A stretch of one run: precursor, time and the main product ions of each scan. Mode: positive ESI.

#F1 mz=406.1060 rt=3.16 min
dominant: 296.0911 360.2104 390.1322 390.1584 | intermediate: 345.1507 363.1501 388.1133 389.1684 391.1240 391.1484

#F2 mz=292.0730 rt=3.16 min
dominant: 232.0997 246.1164 274.0813 274.1020 | intermediate: 203.1157 218.1181 237.0568 238.0930 251.0815 274.1506

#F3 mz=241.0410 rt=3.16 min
dominant: 198.0938 202.0856 212.0730 213.0555 213.0793 214.0887 223.0855 224.0703 226.0879 | intermediate: 227.0690

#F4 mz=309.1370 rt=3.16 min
dominant: 267.0913 270.1113 | intermediate: 266.1025 268.1046 271.1144 280.1186 283.1002 291.0864 292.0990 292.1380

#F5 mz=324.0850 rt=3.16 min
dominant: 282.1141 283.0600 310.1072 324.0858 | intermediate: 190.0800 295.1091 296.1198 306.1085 308.1369 309.1256

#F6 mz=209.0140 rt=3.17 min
dominant: 135.0888 152.0667 167.0278 167.0780 175.0576 183.0632 184.0699 184.0848 190.0869 193.0723

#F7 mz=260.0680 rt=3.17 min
dominant: 200.1120 242.0822 243.1170 244.0940 260.0643 | intermediate: 202.0888 202.1099 232.0994 242.1091 244.1340

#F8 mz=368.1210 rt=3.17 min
dominant: 279.0880 310.1144 350.1108 350.1483 351.1350 352.0812 352.1174 352.1578 353.1468 354.1330

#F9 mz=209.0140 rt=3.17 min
dominant: 148.0955 163.1182 166.0685 167.0258 170.0510 183.0653 191.0336 192.0999 195.0921 197.0956

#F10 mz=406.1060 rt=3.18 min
dominant: 181.0690 218.0840 248.1490 323.0972 332.1058 360.2013 360.2211 388.1422 390.1204 390.1519

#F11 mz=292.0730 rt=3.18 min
dominant: 163.0394 232.0999 248.0721 252.1003 262.1090 274.1060 276.0632 277.1028 | intermediate: 250.0910 274.1562

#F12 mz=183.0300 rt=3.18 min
dominant: 154.0661 168.0685

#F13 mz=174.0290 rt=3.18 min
dominant: 95.0495 117.0326 130.0642 132.0802 145.0281 148.0761 | intermediate: 117.0583 146.0628 159.0684 160.0358

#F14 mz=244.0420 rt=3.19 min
dominant: 202.0859 205.0051 215.0711 216.0992 228.0659 228.1000 | intermediate: 187.0804 188.0683 204.0646 227.0792

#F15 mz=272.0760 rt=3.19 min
dominant: 215.0792 216.0866 229.0963 243.0766 244.0981 254.0792 254.1187 255.0897 256.0896 258.1125

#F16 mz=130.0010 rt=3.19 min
dominant: 103.0552 | intermediate: 104.0525

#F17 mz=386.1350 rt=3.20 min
dominant: 368.1143 368.1502 370.1330 | intermediate: 145.0267 190.0879 327.1370 335.1369 344.1496 369.1113 370.1637

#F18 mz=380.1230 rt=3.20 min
dominant: 320.1600 337.0854 337.1552 349.0856 362.1346 363.1496 364.1172 364.1542 365.1151 366.1405

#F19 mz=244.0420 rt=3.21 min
dominant: 202.0870 204.0006 211.0728 215.0564 215.0764 216.0666 216.1008 228.1009 | intermediate: 201.0631 229.1002

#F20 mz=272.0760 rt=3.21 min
dominant: 150.0883 214.0873 226.0875 229.0947 243.0787 244.0961 254.0824 254.1187 256.0958 258.1117

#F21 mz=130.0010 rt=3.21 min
dominant: 103.0564 104.0509 | intermediate: 78.0490 79.0408 102.0421 117.0588 130.0006

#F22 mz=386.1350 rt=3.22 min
dominant: 368.1167 368.1530 | intermediate: 327.1033 342.1270 344.1212 367.1357 369.1432 370.1217 371.1596 372.1442

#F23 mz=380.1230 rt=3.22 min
dominant: 186.0575 362.1264 362.1469 363.1328 364.1481 364.1651 | intermediate: 281.1254 322.1111 366.0985 366.1348

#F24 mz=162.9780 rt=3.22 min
dominant: 117.0366 123.0490 134.0612 135.0440 145.0308 147.0541 147.0689 | intermediate: 89.0372 107.0465 118.0662

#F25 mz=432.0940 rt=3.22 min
dominant: 257.0917 317.1432 391.1039 413.1492 414.1182 414.1651 415.1530 416.1072 417.1927 432.1000

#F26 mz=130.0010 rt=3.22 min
dominant: 104.0497 105.0337 106.0691 | intermediate: 77.0398 78.0433 102.0476 103.0565 116.0519 117.0625 128.0461

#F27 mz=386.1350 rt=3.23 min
dominant: 325.1193 367.1457 367.1711 368.1174 368.1480 369.1153 369.1448 370.1253 370.1588 371.1555

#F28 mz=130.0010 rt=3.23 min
dominant: 77.0389 102.0485 103.0521 104.0469 104.0555 105.0318 128.0504 | intermediate: 91.0541 105.0428

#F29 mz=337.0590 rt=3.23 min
dominant: 163.0398 | intermediate: 145.0295 | minor: 117.0328 135.0439 164.0405 279.0841 294.1168 295.0911 310.1442 320.1385

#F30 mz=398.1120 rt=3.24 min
dominant: 218.0935 236.1028 380.1127 382.1253 | intermediate: 380.1432 381.1235 382.1692 383.1140 383.1407 384.1451

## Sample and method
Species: Lecanicillium psalliotae
Instrument: Xevo TQ MS
Study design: Pure cultures of the hyperparasitic fungus Lecanicillium psalliotae were grown on different solid substrates (oats, brown rice, white rice, coffee) to compare their metabolite profiles. Runs include blanks and a pooled QC.
This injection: strain: H35; medium: coffee
Data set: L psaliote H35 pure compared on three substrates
